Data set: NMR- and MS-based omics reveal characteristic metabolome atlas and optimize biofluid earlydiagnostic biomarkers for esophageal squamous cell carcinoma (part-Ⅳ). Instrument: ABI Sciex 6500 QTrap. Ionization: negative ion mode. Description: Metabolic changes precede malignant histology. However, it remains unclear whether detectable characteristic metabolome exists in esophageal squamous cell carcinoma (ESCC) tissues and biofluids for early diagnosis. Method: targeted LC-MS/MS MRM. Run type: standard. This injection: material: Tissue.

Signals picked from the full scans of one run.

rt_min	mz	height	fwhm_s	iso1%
0.08	259.210	3.3e4	4	-
0.78	77.200	7.5e2	4	-
0.94	77.200	1.3e3	4	-
0.96	375.300	5.9e4	6	-
1.19	227.201	2.7e5	7	-
1.32	77.200	7.5e2	10	-
1.56	77.200	1.5e3	6	-
1.73	77.200	1.0e3	8	-
3.17	101.300	7.5e2	19	-
3.39	107.050	3.0e4	7	-
3.40	91.050	6.4e3	5	-
3.69	91.050	4.2e3	3	-
3.88	91.050	5.1e3	9	-
4.22	91.050	5.8e3	8	-
4.28	167.034	6.0e4	25	-
4.62	71.030	4.0e3	6	-
4.62	91.050	2.9e3	6	-
4.83	267.200	1.0e3	12	-
4.87	88.970	7.6e1	14	-
4.90	71.030	3.3e3	12	-
4.93	91.050	3.5e3	7	-
4.99	71.030	3.3e3	12	-
5.16	88.970	2.0e2	10	-
5.29	71.030	1.4e4	8	-
5.61	121.060	8.0e3	7	-
5.66	88.970	6.8e1	5	-
6.11	88.970	9.1e1	10	-
6.18	98.020	1.4e3	4	-
6.27	71.030	9.3e3	4	-
6.48	71.030	5.3e3	8	-
6.57	121.060	6.3e3	8	-
6.79	67.020	4.5e3	17	-
6.81	121.060	5.3e3	6	-
7.25	88.970	2.3e2	4	-
7.37	88.970	3.4e2	7	-
7.49	67.020	4.3e3	28	-
7.56	88.970	3.7e2	8	-
7.80	88.961	1.3e2	4	-
8.10	88.961	2.2e2	6	-
8.60	88.961	1.6e2	17	-
8.76	88.960	1.7e2	13	-
8.91	88.970	4.6e2	5	-
9.02	88.961	1.7e2	11	-
9.14	88.960	2.5e2	4	-
9.23	88.961	2.1e2	4	-
9.28	88.960	2.5e2	4	-
9.28	88.961	1.6e2	4	-
9.41	88.960	1.5e2	6	-
9.42	88.960	1.2e2	9	-
9.44	88.962	1.4e2	8	-
9.49	88.961	2.3e2	4	-
9.51	88.960	1.6e2	6	-
9.57	88.962	2.0e2	3	-
9.62	88.961	2.5e2	10	-
9.68	88.960	1.9e2	4	-
9.73	167.033	4.5e4	17	-
9.77	88.960	3.1e2	7	-
9.89	88.960	4.0e2	7	-
9.92	88.960	3.2e2	9	-
9.98	88.961	3.1e2	7	-
10.06	88.960	7.2e2	3	-
10.13	88.960	3.2e2	13	-
10.16	88.960	5.9e2	5	-
10.16	88.961	4.5e2	3	-
10.24	88.960	3.0e2	6	-
10.29	88.961	4.2e2	7	-
10.32	88.960	4.0e2	5	-
10.35	88.960	4.4e2	5	-
10.52	88.961	1.3e2	4	-
10.56	88.960	2.0e2	3	-
10.64	88.961	1.3e2	6	-
10.88	221.081	1.0e2	11	-
10.88	88.960	5.9e1	7	-
10.97	71.040	4.1e2	4	-
11.00	88.960	2.0e2	6	-
11.10	71.040	4.1e2	9	-
11.24	88.960	9.9e1	5	-
11.43	221.081	1.2e2	4	-
11.59	221.081	1.2e2	3	-
11.75	71.040	4.9e2	21	-
11.78	160.981	3.9e2	9	-
11.82	179.080	1.4e3	6	-
11.82	160.980	4.1e2	15	-
11.84	221.081	1.2e2	12	-
12.26	160.980	2.9e2	10	-
12.40	71.040	3.7e2	6	-
12.51	221.080	1.6e2	10	-
12.53	71.040	2.9e2	5	-
12.62	160.981	4.7e2	7	-
12.71	179.080	4.7e2	10	-
12.81	160.981	2.8e2	3	-
12.87	179.080	7.1e2	9	-
12.88	221.080	2.7e2	5	-
12.91	160.981	3.6e2	5	-
12.97	160.980	2.2e2	4	-
13.05	221.080	2.7e2	5	-
13.09	160.981	1.1e2	16	-
13.16	221.080	2.7e2	5	-
13.26	160.980	1.6e2	9	-
13.36	160.981	1.9e2	4	-
13.49	160.980	1.6e2	7	-
13.61	179.080	4.1e2	10	-
13.86	102.050	1.7e3	4	-
13.91	221.080	2.7e2	4	-
14.13	221.080	4.3e2	4	-
14.30	221.120	1.9e2	5	-
14.35	243.027	2.4e4	20	-
14.57	102.050	5.4e3	6	-
15.28	341.080	1.6e2	7	-
15.85	243.027	3.2e4	18	-
16.23	85.060	1.7e3	7	-
16.55	85.060	9.2e2	9	-
16.92	85.060	1.1e3	8	-
17.58	85.060	1.1e3	13	-
